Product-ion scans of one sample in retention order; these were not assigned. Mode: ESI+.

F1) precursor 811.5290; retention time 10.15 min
[
[177.1149, 2];
[266.1400, 2];
[603.2919, 2];
[615.7953, 3];
[639.8845, 3];
[657.3925, 2];
[687.8378, 4];
[698.7533, 3];
[719.9269, 2];
[731.3026, 7];
[760.9947, 2];
[762.7623, 2];
[765.4011, 2];
[811.5391, 100]
]

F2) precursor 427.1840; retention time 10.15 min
[
[85.1044, 8];
[97.1028, 15];
[109.0344, 10];
[135.0861, 11];
[167.0672, 46];
[167.0768, 15];
[178.0848, 12];
[205.1333, 9];
[211.0831, 11];
[315.0858, 100];
[343.2497, 11];
[345.1545, 9];
[346.2797, 13];
[367.3861, 16]
]

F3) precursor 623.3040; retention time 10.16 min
[
[211.1145, 100];
[212.1145, 7];
[279.1762, 4];
[297.1850, 25];
[298.1899, 3];
[327.1398, 17];
[339.1217, 5];
[371.1594, 3];
[431.2738, 4];
[541.2662, 5];
[562.3455, 5];
[564.2199, 4];
[587.3228, 4];
[606.4094, 5]
]

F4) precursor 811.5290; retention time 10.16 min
[
[201.1192, 40];
[336.2421, 52];
[371.1694, 65];
[421.6998, 58];
[464.0105, 39];
[485.3545, 49];
[487.1679, 40];
[582.7070, 43];
[664.3739, 48];
[731.2858, 100];
[766.2993, 42];
[769.4495, 39];
[795.4247, 84];
[803.4195, 52]
]

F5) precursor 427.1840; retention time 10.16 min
[
[124.1255, 6];
[167.0702, 50];
[185.0943, 5];
[205.1574, 9];
[265.1560, 5];
[283.1773, 6];
[299.2329, 5];
[309.2766, 4];
[315.0899, 100];
[316.0881, 22];
[317.2775, 6];
[345.2959, 5];
[384.2549, 9];
[409.2980, 9]
]

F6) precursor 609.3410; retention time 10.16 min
[
[105.0767, 45];
[309.1845, 53];
[323.1577, 49];
[329.1148, 64];
[339.0977, 65];
[364.1729, 75];
[441.2827, 71];
[452.7347, 47];
[462.9732, 89];
[465.2343, 65];
[467.2312, 60];
[469.2747, 47];
[568.9787, 45];
[574.3516, 100]
]

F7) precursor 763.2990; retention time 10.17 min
[
[281.0999, 1];
[367.1441, 2];
[539.2175, 1];
[625.7455, 1];
[634.2535, 2];
[668.2481, 1];
[668.2798, 1];
[668.7677, 1];
[711.2688, 1];
[711.3068, 1];
[711.7762, 1];
[711.7975, 1];
[720.2911, 2];
[763.3056, 100]
]

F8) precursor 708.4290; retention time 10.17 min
[
[211.1152, 2];
[479.9239, 2];
[495.3060, 2];
[530.2019, 2];
[581.3332, 24];
[581.3589, 9];
[582.3496, 13];
[595.3551, 8];
[596.3555, 2];
[609.3883, 2];
[641.1848, 2];
[665.9283, 2];
[689.8099, 2];
[708.4379, 100]
]

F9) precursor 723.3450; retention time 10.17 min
[
[87.0458, 51];
[117.0603, 80];
[133.0842, 75];
[189.0428, 57];
[273.2469, 100];
[372.1844, 59];
[394.1950, 48];
[395.0703, 44];
[426.2019, 45];
[504.3298, 57];
[506.7664, 47];
[516.8381, 45];
[609.6530, 45];
[703.7051, 55]
]

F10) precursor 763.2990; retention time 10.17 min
[
[281.1034, 2];
[367.1373, 1];
[385.1496, 1];
[453.1689, 1];
[625.2542, 2];
[625.7436, 1];
[634.2505, 1];
[635.2552, 1];
[668.2566, 1];
[668.7814, 1];
[711.2883, 2];
[711.7790, 1];
[720.2795, 1];
[763.3038, 100]
]

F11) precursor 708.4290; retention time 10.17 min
[
[205.1232, 9];
[385.1586, 7];
[430.1129, 14];
[484.1938, 7];
[534.2891, 12];
[581.3447, 29];
[582.3453, 19];
[593.3597, 14];
[595.3436, 27];
[595.3775, 28];
[615.3193, 10];
[672.4172, 8];
[674.2815, 11];
[708.4244, 100]
]

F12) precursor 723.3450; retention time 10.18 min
[
[173.0848, 61];
[253.2690, 35];
[458.3014, 44];
[500.2623, 38];
[549.3419, 45];
[579.3478, 42];
[607.4313, 31];
[619.3755, 31];
[656.1839, 34];
[661.9930, 31];
[681.2885, 40];
[706.4748, 100];
[707.4749, 39];
[711.2614, 47]
]

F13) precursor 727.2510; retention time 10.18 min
[
[299.1111, 39];
[319.2647, 38];
[367.1314, 55];
[381.1527, 39];
[453.1714, 47];
[571.2502, 57];
[589.2322, 67];
[606.2881, 42];
[625.2559, 39];
[634.7490, 100];
[675.2693, 62];
[675.7710, 88];
[686.4581, 70];
[689.3522, 47]
]

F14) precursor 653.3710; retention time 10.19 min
[
[178.1017, 72];
[189.1122, 72];
[266.0084, 46];
[295.2069, 52];
[348.1819, 83];
[382.6700, 48];
[397.1507, 81];
[411.2187, 46];
[469.3627, 85];
[527.2720, 50];
[540.7767, 50];
[602.8459, 63];
[605.6393, 100];
[640.6528, 76]
]

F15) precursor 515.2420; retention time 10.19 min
[
[97.0952, 55];
[267.0722, 65];
[291.2534, 57];
[329.9896, 65];
[360.3047, 90];
[382.2175, 47];
[388.2951, 50];
[433.4094, 70];
[435.1802, 100];
[469.2403, 70];
[472.3647, 47];
[475.2482, 67];
[480.3665, 50];
[487.2378, 67]
]

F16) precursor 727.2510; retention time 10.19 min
[
[147.1051, 40];
[295.1150, 33];
[467.1931, 37];
[557.2086, 33];
[561.3297, 39];
[571.3491, 36];
[589.2388, 43];
[607.3621, 33];
[623.7825, 47];
[639.2437, 33];
[641.2500, 100];
[675.7708, 79];
[684.2797, 53];
[712.2986, 48]
]

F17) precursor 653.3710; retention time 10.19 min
[
[133.0882, 46];
[161.0410, 61];
[183.0816, 58];
[190.1295, 85];
[326.0994, 46];
[357.1853, 50];
[407.1419, 47];
[438.9892, 100];
[483.2790, 58];
[519.7309, 73];
[560.2225, 53];
[594.4274, 53];
[595.3763, 55];
[595.5411, 46]
]

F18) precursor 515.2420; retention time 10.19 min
[
[89.0592, 44];
[190.1301, 45];
[214.0892, 69];
[215.1473, 45];
[294.1939, 100];
[325.0874, 47];
[327.0578, 42];
[381.2065, 60];
[386.9659, 41];
[390.2661, 40];
[420.4515, 41];
[427.2276, 44];
[464.4839, 41];
[475.2589, 53]
]

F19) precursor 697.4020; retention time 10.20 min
[
[228.1690, 51];
[231.1381, 33];
[302.2219, 35];
[413.1613, 50];
[433.1456, 42];
[467.2082, 62];
[555.3151, 100];
[563.3048, 37];
[579.4073, 33];
[580.0086, 52];
[605.8425, 31];
[611.3162, 46];
[662.3703, 31];
[680.3058, 30]
]

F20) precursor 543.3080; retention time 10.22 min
[
[133.1069, 45];
[236.2027, 38];
[239.1005, 68];
[274.0457, 24];
[287.0560, 33];
[287.0837, 27];
[328.1311, 30];
[349.0707, 82];
[349.0802, 28];
[397.2192, 23];
[419.2578, 33];
[461.1791, 38];
[461.2005, 100];
[483.1974, 23]
]

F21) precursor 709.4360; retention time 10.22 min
[
[115.0768, 4];
[194.0982, 3];
[271.2021, 3];
[312.2045, 3];
[432.2900, 3];
[443.2003, 3];
[471.2456, 4];
[480.1804, 2];
[581.3412, 2];
[621.3557, 3];
[647.4559, 3];
[692.3997, 4];
[696.7304, 2];
[709.4446, 100]
]

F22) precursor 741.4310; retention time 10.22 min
[
[117.0943, 3];
[173.1246, 3];
[241.1105, 3];
[413.1479, 3];
[467.2191, 3];
[468.2193, 3];
[562.8469, 4];
[589.0557, 4];
[593.8426, 3];
[601.9280, 2];
[621.2993, 4];
[660.9786, 3];
[724.4854, 3];
[741.4378, 100]
]

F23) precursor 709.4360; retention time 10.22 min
[
[283.2256, 5];
[371.2754, 7];
[411.2361, 4];
[470.7682, 3];
[473.7588, 3];
[517.7923, 3];
[556.2973, 4];
[582.3288, 5];
[582.3533, 6];
[585.9757, 5];
[627.8701, 3];
[669.4016, 4];
[670.2700, 3];
[709.4452, 100]
]

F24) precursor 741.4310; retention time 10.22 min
[
[301.0345, 4];
[321.2515, 4];
[355.1129, 4];
[375.2120, 4];
[426.2514, 11];
[429.1275, 4];
[547.1382, 4];
[591.3357, 5];
[600.2228, 4];
[641.8527, 4];
[659.3689, 3];
[667.8514, 4];
[701.2593, 9];
[741.4383, 100]
]

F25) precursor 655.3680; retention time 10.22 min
[
[89.0621, 46];
[175.1465, 99];
[281.2034, 43];
[283.1812, 72];
[307.2134, 68];
[374.2689, 45];
[395.2968, 63];
[402.2431, 40];
[463.2029, 71];
[540.4595, 57];
[542.8018, 49];
[615.7889, 100];
[617.3114, 58];
[637.4010, 43]
]

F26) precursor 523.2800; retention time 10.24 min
[
[117.0945, 22];
[225.1142, 28];
[245.1380, 22];
[267.1385, 22];
[371.1710, 62];
[405.1192, 27];
[423.1193, 37];
[432.3429, 27];
[463.2479, 31];
[463.3128, 23];
[467.2072, 22];
[483.1737, 37];
[483.1884, 100];
[483.2270, 73]
]

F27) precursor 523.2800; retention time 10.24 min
[
[112.1173, 48];
[117.0886, 62];
[123.0855, 46];
[149.0909, 55];
[155.1161, 56];
[184.0772, 70];
[225.0941, 44];
[313.2118, 62];
[378.1942, 62];
[402.2668, 100];
[423.7207, 42];
[483.2053, 38];
[487.3600, 49];
[506.4052, 69]
]

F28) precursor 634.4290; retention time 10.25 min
[
[89.0612, 48];
[131.0688, 20];
[133.0860, 100];
[165.0926, 26];
[177.1133, 52];
[247.2055, 22];
[291.2326, 84];
[292.2370, 11];
[335.2590, 26];
[491.2856, 17];
[529.3824, 17];
[617.4232, 25];
[617.4489, 21];
[618.4332, 30]
]

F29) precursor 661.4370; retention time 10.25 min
[
[89.0593, 13];
[121.0638, 27];
[133.0851, 100];
[165.0972, 26];
[177.1125, 29];
[223.0723, 12];
[251.1391, 15];
[255.1559, 10];
[291.2337, 52];
[299.1682, 11];
[371.1808, 17];
[491.3498, 11];
[597.9890, 17];
[621.4138, 23]
]

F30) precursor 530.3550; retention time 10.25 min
[
[89.0605, 41];
[121.0681, 33];
[210.1344, 34];
[248.1541, 17];
[248.2122, 16];
[258.2416, 23];
[280.1552, 15];
[291.2247, 22];
[359.2109, 35];
[365.1593, 28];
[366.1521, 100];
[367.1459, 77];
[372.1707, 27];
[530.3473, 53]
]

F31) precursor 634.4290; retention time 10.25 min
[
[89.0610, 29];
[121.0652, 8];
[131.0771, 10];
[133.0865, 99];
[177.1112, 27];
[209.1198, 10];
[221.1425, 12];
[247.2030, 15];
[273.2202, 9];
[291.2326, 100];
[335.2555, 11];
[491.2914, 21];
[617.4305, 41];
[618.4236, 13]
]

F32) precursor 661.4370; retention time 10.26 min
[
[89.0603, 29];
[89.0654, 23];
[133.0883, 99];
[167.1133, 21];
[177.1158, 50];
[247.2039, 26];
[291.2234, 33];
[291.2357, 98];
[292.2310, 19];
[359.2175, 19];
[567.0316, 18];
[620.2361, 20];
[621.3640, 18];
[661.4459, 100]
]

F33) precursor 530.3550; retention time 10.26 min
[
[133.0863, 33];
[133.0960, 45];
[134.0884, 18];
[177.1180, 22];
[234.9980, 16];
[291.2317, 17];
[292.2357, 28];
[319.1706, 16];
[365.1495, 43];
[366.1498, 100];
[366.1688, 23];
[389.2652, 17];
[407.1843, 29];
[431.4490, 17]
]

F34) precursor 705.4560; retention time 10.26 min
[
[87.0459, 37];
[89.0606, 44];
[133.0884, 21];
[165.0884, 20];
[177.1154, 72];
[235.1335, 24];
[273.2348, 50];
[291.2051, 21];
[291.2369, 100];
[292.2349, 27];
[335.2471, 21];
[394.0558, 20];
[620.3828, 25];
[625.3619, 19]
]

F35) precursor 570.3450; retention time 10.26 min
[
[89.0582, 91];
[133.0800, 65];
[144.0770, 76];
[166.0851, 83];
[227.1030, 60];
[244.2016, 63];
[361.1335, 59];
[377.8298, 55];
[394.1953, 60];
[407.2182, 56];
[429.1859, 52];
[461.3387, 75];
[471.7777, 100];
[483.3703, 80]
]

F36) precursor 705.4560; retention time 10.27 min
[
[89.0574, 23];
[89.0622, 34];
[131.0717, 30];
[133.0867, 100];
[147.0877, 42];
[165.0898, 26];
[177.1098, 54];
[209.1294, 21];
[247.2089, 28];
[248.2095, 33];
[255.1690, 24];
[291.2312, 79];
[665.4374, 21];
[705.4588, 66]
]

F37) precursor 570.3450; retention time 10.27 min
[
[87.0401, 37];
[110.0384, 58];
[168.1442, 71];
[177.1142, 34];
[188.1135, 100];
[225.1250, 34];
[301.2913, 52];
[399.2519, 85];
[442.2499, 47];
[533.3383, 51];
[549.3555, 38];
[553.2906, 51];
[553.3237, 38];
[562.3215, 41]
]

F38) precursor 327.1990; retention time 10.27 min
[
[121.1053, 25];
[127.1162, 21];
[130.1653, 21];
[138.0435, 32];
[142.0739, 21];
[145.0189, 28];
[180.8790, 33];
[187.2333, 45];
[189.0430, 30];
[233.0747, 100];
[245.9716, 21];
[281.0423, 21];
[283.2777, 25];
[285.1388, 21]
]

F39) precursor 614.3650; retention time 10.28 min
[
[122.0671, 32];
[177.1308, 67];
[212.1309, 73];
[232.1329, 35];
[267.8818, 35];
[281.1925, 32];
[371.1625, 56];
[378.2030, 52];
[420.0363, 49];
[441.2516, 100];
[441.2701, 94];
[517.3190, 40];
[528.3547, 59];
[574.2873, 74]
]

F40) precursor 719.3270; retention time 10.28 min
[
[175.1448, 2];
[177.1310, 4];
[371.1538, 13];
[371.1703, 19];
[372.1788, 2];
[467.2982, 3];
[533.3625, 3];
[548.3243, 2];
[548.8279, 3];
[621.3323, 3];
[659.5088, 3];
[692.1781, 3];
[697.9280, 4];
[719.3347, 100]
]

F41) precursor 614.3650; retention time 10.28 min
[
[117.0956, 27];
[188.1060, 20];
[267.1206, 15];
[267.2262, 20];
[284.1420, 19];
[295.1701, 15];
[371.1752, 18];
[386.1817, 17];
[431.2937, 16];
[440.2305, 16];
[441.2633, 100];
[441.7587, 16];
[564.9203, 16];
[597.4894, 16]
]

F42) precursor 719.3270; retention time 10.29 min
[
[117.0980, 4];
[133.0858, 2];
[183.1194, 2];
[193.0483, 2];
[261.1674, 2];
[371.1673, 41];
[372.1708, 3];
[441.2477, 2];
[456.7365, 2];
[556.8434, 2];
[562.8161, 2];
[620.4374, 3];
[661.4061, 3];
[719.3365, 100]
]

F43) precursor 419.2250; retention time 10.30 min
[
[125.0482, 19];
[137.1384, 19];
[149.1309, 30];
[196.1097, 29];
[242.2129, 22];
[293.1451, 100];
[295.1613, 18];
[315.1763, 29];
[318.6889, 19];
[335.2043, 27];
[336.1631, 24];
[337.2068, 79];
[351.2110, 19];
[378.2539, 19]
]

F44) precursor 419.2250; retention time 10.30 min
[
[111.0410, 18];
[121.0656, 33];
[156.0908, 34];
[161.0966, 28];
[214.1183, 34];
[220.1827, 28];
[247.9295, 30];
[287.1416, 22];
[293.1550, 100];
[331.1689, 26];
[337.2003, 32];
[338.2338, 29];
[361.2574, 24];
[369.1011, 21]
]

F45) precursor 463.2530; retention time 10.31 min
[
[331.1838, 24];
[385.2881, 100]
]

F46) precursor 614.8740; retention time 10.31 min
[
[133.0786, 23];
[144.0770, 61];
[144.0834, 25];
[166.0879, 84];
[188.1041, 27];
[247.2004, 24];
[265.1669, 38];
[311.2136, 30];
[441.2590, 24];
[441.7667, 100];
[507.8242, 34];
[524.2830, 31];
[539.3007, 44];
[581.3308, 58]
]

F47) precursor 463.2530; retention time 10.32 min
[
[304.3143, 25];
[385.2834, 100];
[385.2963, 28];
[400.2050, 26];
[404.2947, 20]
]

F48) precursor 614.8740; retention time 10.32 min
[
[89.0606, 4];
[144.0742, 7];
[166.0794, 3];
[175.1456, 4];
[218.1204, 6];
[247.2029, 4];
[255.2367, 5];
[295.2353, 4];
[297.1825, 5];
[441.2584, 7];
[495.2662, 5];
[573.3476, 7];
[573.8382, 4];
[614.8823, 100]
]

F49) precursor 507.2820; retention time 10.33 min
[
[385.1143, 100]
]

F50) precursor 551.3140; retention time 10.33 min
[
[551.3344, 100]
]

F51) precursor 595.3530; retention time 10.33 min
[
[595.3685, 100]
]

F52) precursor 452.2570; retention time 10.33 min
[
[216.0732, 9];
[228.0665, 99];
[229.0659, 7];
[242.0831, 15];
[254.0819, 58];
[255.0868, 7];
[294.1108, 23];
[296.1296, 14];
[322.1444, 11];
[322.1598, 8];
[371.1641, 100];
[434.2544, 8];
[434.2753, 21];
[435.2896, 9]
]

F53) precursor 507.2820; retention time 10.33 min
[
[301.0288, 27];
[385.1183, 100]
]

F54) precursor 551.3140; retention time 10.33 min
[
[551.3365, 100];
[551.6500, 1]
]

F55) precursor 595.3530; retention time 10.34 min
[
[428.2177, 100]
]

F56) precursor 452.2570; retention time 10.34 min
[
[216.0680, 13];
[228.0663, 100];
[254.0805, 54];
[254.0919, 14];
[280.1002, 8];
[282.1304, 9];
[284.1331, 24];
[294.1086, 9];
[294.1237, 17];
[296.1258, 15];
[322.1496, 10];
[371.1674, 81];
[434.2715, 20];
[434.2949, 8]
]

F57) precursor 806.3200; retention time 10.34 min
[
[453.1776, 1];
[539.2135, 1];
[557.2239, 1];
[625.2456, 1];
[677.2697, 1];
[677.7689, 1];
[711.2723, 1];
[742.3692, 1];
[754.3035, 1];
[754.8184, 1];
[806.3239, 100]
]

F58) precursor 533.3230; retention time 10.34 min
[
[89.0641, 100];
[133.0618, 33];
[151.1183, 48];
[188.1045, 37];
[219.1919, 50];
[279.1118, 36];
[409.7933, 38];
[451.1481, 52];
[472.3135, 71];
[493.2000, 77];
[493.2620, 60];
[493.3340, 70];
[506.3178, 35];
[515.3726, 44]
]

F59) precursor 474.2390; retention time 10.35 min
[
[93.0685, 34];
[183.0813, 34];
[247.2074, 39];
[266.0445, 34];
[273.1284, 28];
[301.1326, 28];
[317.1587, 31];
[317.2174, 33];
[351.1659, 100];
[351.3095, 32];
[393.1518, 29];
[397.2609, 28];
[430.3359, 51];
[433.1632, 70]
]

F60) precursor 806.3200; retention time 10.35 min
[
[281.1022, 1];
[453.1797, 1];
[471.1925, 1];
[539.2098, 1];
[606.6281, 1];
[625.2379, 1];
[656.0063, 1];
[668.2657, 1];
[668.7595, 1];
[677.2728, 1];
[720.2921, 1];
[763.3192, 1];
[763.8032, 1];
[806.3234, 100]
]

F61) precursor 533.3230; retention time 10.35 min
[
[103.0784, 48];
[204.1753, 52];
[261.0512, 48];
[285.1804, 100];
[293.2115, 57];
[294.9454, 77];
[301.1856, 96];
[409.8271, 52];
[412.6762, 88];
[444.3592, 55];
[450.2328, 59];
[476.3438, 55];
[484.8474, 68];
[487.4175, 96]
]

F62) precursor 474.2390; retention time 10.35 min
[
[134.1059, 47];
[198.2293, 40];
[217.1993, 79];
[241.1004, 39];
[319.1715, 39];
[327.1348, 40];
[351.1713, 63];
[352.1592, 100];
[375.1891, 63];
[392.2035, 73];
[394.3185, 39];
[406.2842, 39];
[433.2540, 74];
[441.2777, 90]
]

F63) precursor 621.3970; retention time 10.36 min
[
[211.1157, 25];
[212.1129, 6];
[222.1343, 10];
[231.1414, 5];
[323.1526, 5];
[327.1367, 6];
[393.1536, 9];
[429.2481, 5];
[491.2920, 5];
[585.3160, 5];
[588.2758, 5];
[603.9102, 7];
[612.8477, 5];
[621.3892, 100]
]

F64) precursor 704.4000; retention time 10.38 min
[
[89.0584, 63];
[113.0643, 53];
[133.0909, 81];
[175.1448, 45];
[177.1183, 58];
[206.0559, 97];
[211.1141, 61];
[347.6656, 60];
[425.3376, 47];
[439.2090, 56];
[616.3459, 100];
[622.8377, 85];
[624.9005, 90];
[627.3338, 92]
]

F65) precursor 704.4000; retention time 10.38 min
[
[177.1284, 2];
[273.1842, 5];
[344.2258, 2];
[411.2512, 2];
[548.1663, 2];
[550.1590, 2];
[551.3322, 3];
[555.8064, 2];
[563.4878, 2];
[577.3320, 2];
[612.1454, 2];
[686.7459, 2];
[691.3377, 2];
[704.4091, 100]
]

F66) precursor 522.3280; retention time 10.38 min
[
[95.0923, 55];
[158.9715, 44];
[297.0733, 51];
[389.2495, 68];
[410.2018, 62];
[410.2263, 100];
[441.1558, 53];
[447.2921, 49];
[454.2891, 49];
[461.3037, 48];
[481.2130, 57];
[481.3134, 49];
[482.2266, 52];
[522.3256, 56]
]

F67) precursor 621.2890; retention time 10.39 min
[
[191.1031, 32];
[252.1122, 33];
[257.1595, 62];
[435.2439, 37];
[550.1539, 42];
[576.3193, 46];
[576.6929, 50];
[580.3337, 49];
[581.3162, 76];
[585.4075, 39];
[586.3765, 40];
[593.2914, 100];
[603.4286, 36];
[604.4549, 55]
]

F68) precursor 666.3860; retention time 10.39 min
[
[87.0466, 44];
[199.1220, 51];
[231.1848, 82];
[260.1808, 54];
[262.9073, 47];
[273.0532, 49];
[311.2083, 84];
[431.2227, 46];
[461.7654, 53];
[519.2693, 68];
[621.2617, 53];
[638.3803, 63];
[649.3312, 100];
[654.2918, 77]
]

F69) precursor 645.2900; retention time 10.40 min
[
[177.1246, 77];
[217.1861, 59];
[285.1882, 67];
[413.7216, 83];
[491.2586, 50];
[533.1489, 100];
[535.1595, 44];
[544.8480, 51];
[550.0402, 61];
[564.3743, 61];
[604.2584, 74];
[604.3581, 45];
[606.9891, 89];
[622.3729, 68]
]

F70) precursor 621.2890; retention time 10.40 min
[
[155.1009, 30];
[241.2031, 38];
[285.2837, 34];
[309.1390, 32];
[316.6598, 35];
[339.0859, 100];
[394.2419, 66];
[446.2776, 29];
[484.9716, 29];
[506.2052, 30];
[536.0410, 33];
[576.1504, 59];
[603.3334, 36];
[603.5107, 51]
]

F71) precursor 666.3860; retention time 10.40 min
[
[117.0942, 40];
[123.9441, 33];
[187.1287, 41];
[265.0927, 41];
[326.2318, 37];
[372.0440, 41];
[387.6980, 36];
[498.4149, 100];
[545.6224, 85];
[555.8102, 78];
[558.3870, 41];
[624.3287, 41];
[625.2043, 37];
[653.3660, 78]
]

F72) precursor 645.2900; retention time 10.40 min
[
[177.1577, 21];
[196.1347, 29];
[269.1992, 28];
[289.1812, 20];
[319.3228, 28];
[348.2303, 21];
[356.8969, 27];
[444.2391, 34];
[455.1594, 24];
[498.2487, 33];
[563.8084, 23];
[565.0486, 35];
[583.2192, 23];
[645.2949, 100]
]

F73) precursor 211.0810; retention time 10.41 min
[
[142.0806, 37];
[153.0702, 43];
[153.0767, 31];
[154.0785, 19];
[155.0844, 75];
[155.0939, 23];
[167.0858, 24];
[168.0910, 41];
[168.0986, 37];
[179.0805, 20];
[194.0725, 18];
[196.0857, 92];
[196.0953, 100];
[197.0922, 47]
]

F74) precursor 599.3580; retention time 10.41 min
[
[171.1220, 27];
[234.1987, 38];
[434.2122, 27];
[436.3065, 30];
[445.2453, 27];
[473.2563, 100];
[475.2618, 26];
[475.3871, 28];
[517.2424, 25];
[540.2721, 31];
[546.3497, 35];
[555.3419, 31];
[558.2637, 47];
[558.2983, 38]
]

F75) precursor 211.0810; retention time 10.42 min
[
[128.0615, 10];
[142.0753, 12];
[143.0881, 10];
[152.1452, 9];
[153.0669, 24];
[153.0738, 53];
[155.0875, 80];
[155.0969, 20];
[165.0807, 15];
[167.0841, 11];
[168.0935, 40];
[181.0681, 16];
[196.0893, 100];
[197.0911, 8]
]

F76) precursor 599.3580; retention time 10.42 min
[
[133.0855, 14];
[178.0878, 15];
[265.1786, 14];
[287.2563, 21];
[341.2206, 15];
[388.1716, 24];
[444.2474, 17];
[445.2613, 21];
[473.2537, 100];
[474.2557, 21];
[519.2277, 18];
[523.1736, 15];
[558.2679, 44];
[599.3525, 54]
]

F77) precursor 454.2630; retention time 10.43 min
[
[123.1245, 5];
[218.0772, 4];
[230.0831, 49];
[231.0790, 4];
[256.0965, 100];
[257.1032, 8];
[286.1512, 6];
[298.1466, 16];
[298.1596, 6];
[319.1017, 6];
[324.1765, 5];
[373.1922, 13];
[436.2687, 7];
[436.2863, 16]
]

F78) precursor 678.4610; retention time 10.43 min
[
[133.0874, 40];
[177.1141, 40];
[211.1433, 32];
[291.2311, 65];
[297.1948, 27];
[309.1995, 34];
[311.2086, 42];
[496.3329, 26];
[535.3061, 30];
[597.1875, 51];
[597.2240, 40];
[640.1400, 43];
[656.3998, 30];
[678.4548, 100]
]

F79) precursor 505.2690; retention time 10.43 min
[
[80.9476, 25];
[245.0517, 19];
[261.1012, 24];
[318.1962, 24];
[381.1718, 25];
[383.1236, 65];
[422.2391, 24];
[423.2602, 23];
[441.2928, 35];
[444.7234, 46];
[464.8863, 39];
[465.2611, 33];
[487.2632, 21];
[505.2738, 100]
]

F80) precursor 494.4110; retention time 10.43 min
[
[101.0654, 60];
[111.1182, 23];
[133.1132, 33];
[155.1127, 21];
[293.1507, 34];
[322.2467, 22];
[354.1868, 31];
[357.3883, 38];
[412.8321, 21];
[453.2802, 100];
[453.2992, 29];
[454.2869, 35];
[455.2396, 32];
[477.3083, 39]
]

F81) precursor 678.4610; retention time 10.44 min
[
[89.0596, 49];
[133.0863, 100];
[150.1078, 33];
[163.1132, 58];
[177.1122, 42];
[177.1237, 34];
[265.1632, 48];
[291.2393, 94];
[597.0416, 53];
[638.4002, 58];
[659.4008, 36];
[660.4208, 31];
[661.3932, 33];
[663.0577, 64]
]

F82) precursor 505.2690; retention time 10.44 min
[
[121.0687, 39];
[144.0739, 41];
[185.0171, 32];
[199.0381, 85];
[268.1204, 45];
[283.1689, 32];
[322.7743, 36];
[334.2432, 43];
[348.7733, 34];
[383.1157, 100];
[383.1400, 43];
[424.1404, 77];
[446.2964, 32];
[465.2632, 64]
]

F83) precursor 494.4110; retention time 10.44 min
[
[120.0811, 12];
[177.1109, 21];
[238.1817, 14];
[321.2442, 12];
[338.2258, 15];
[344.3641, 18];
[412.2237, 15];
[453.2798, 100];
[454.2597, 17];
[454.2837, 18];
[455.2399, 22];
[455.2711, 13];
[474.6760, 13];
[487.8763, 15]
]

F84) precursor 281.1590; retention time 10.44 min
[
[196.0913, 7];
[197.0953, 3];
[211.1118, 100];
[212.1152, 11];
[225.1269, 10]
]

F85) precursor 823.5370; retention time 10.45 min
[
[211.1187, 3];
[429.1113, 3];
[471.7556, 5];
[568.8698, 3];
[701.8914, 4];
[708.0475, 3];
[708.3054, 8];
[713.4168, 4];
[783.0258, 3];
[784.2886, 4];
[790.9919, 4];
[800.9114, 3];
[810.1782, 5];
[823.5384, 100]
]

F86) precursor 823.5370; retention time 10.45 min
[
[322.1607, 4];
[540.2328, 4];
[616.6454, 4];
[621.0052, 4];
[638.3523, 4];
[688.1818, 4];
[739.3871, 4];
[742.9495, 5];
[777.2958, 4];
[807.5194, 3];
[809.3278, 4];
[814.9095, 4];
[815.3983, 4];
[823.5477, 100]
]

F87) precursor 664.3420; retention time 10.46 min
[
[182.1163, 65];
[224.2028, 65];
[280.2060, 100];
[362.9037, 100];
[409.0552, 53];
[435.3265, 60];
[446.3503, 85];
[448.3752, 70];
[467.3311, 48];
[558.3134, 55];
[623.3853, 78];
[637.8343, 53];
[655.4136, 77];
[655.8934, 62]
]

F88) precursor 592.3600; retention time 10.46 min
[
[136.0905, 25];
[211.0363, 28];
[277.2074, 25];
[279.1726, 34];
[295.1992, 27];
[327.2238, 30];
[343.1840, 25];
[401.2745, 46];
[461.2940, 26];
[496.2008, 26];
[510.7632, 25];
[520.2631, 100];
[520.4547, 28];
[575.3922, 26]
]

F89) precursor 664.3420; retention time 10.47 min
[
[85.1056, 56];
[189.1660, 67];
[227.1094, 67];
[261.1386, 56];
[307.1678, 80];
[331.1276, 65];
[351.2290, 65];
[357.2142, 70];
[384.1010, 56];
[453.1690, 80];
[462.2638, 83];
[523.4809, 100];
[602.0684, 65];
[643.8827, 54]
]

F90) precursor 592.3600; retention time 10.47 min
[
[89.0658, 51];
[177.1149, 37];
[234.1909, 95];
[236.1146, 37];
[261.0655, 38];
[305.0898, 33];
[357.1827, 33];
[393.0351, 33];
[418.2997, 34];
[450.0791, 41];
[463.1483, 58];
[495.2639, 75];
[497.3300, 100];
[571.3444, 52]
]

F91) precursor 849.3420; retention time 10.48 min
[
[117.0914, 2];
[175.1399, 1];
[233.1704, 1];
[235.1913, 1];
[426.5102, 1];
[453.1764, 1];
[483.1104, 1];
[634.2665, 1];
[763.3005, 1];
[797.3261, 1];
[798.3446, 1];
[805.6119, 1];
[806.3217, 1];
[849.3433, 100]
]

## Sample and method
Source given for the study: cover crops
Preparation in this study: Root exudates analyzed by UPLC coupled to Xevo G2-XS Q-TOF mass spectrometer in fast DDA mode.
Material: root exudate
Study: CoverCrop RootExudates LCMS/MS DDA
Tags: cover crops
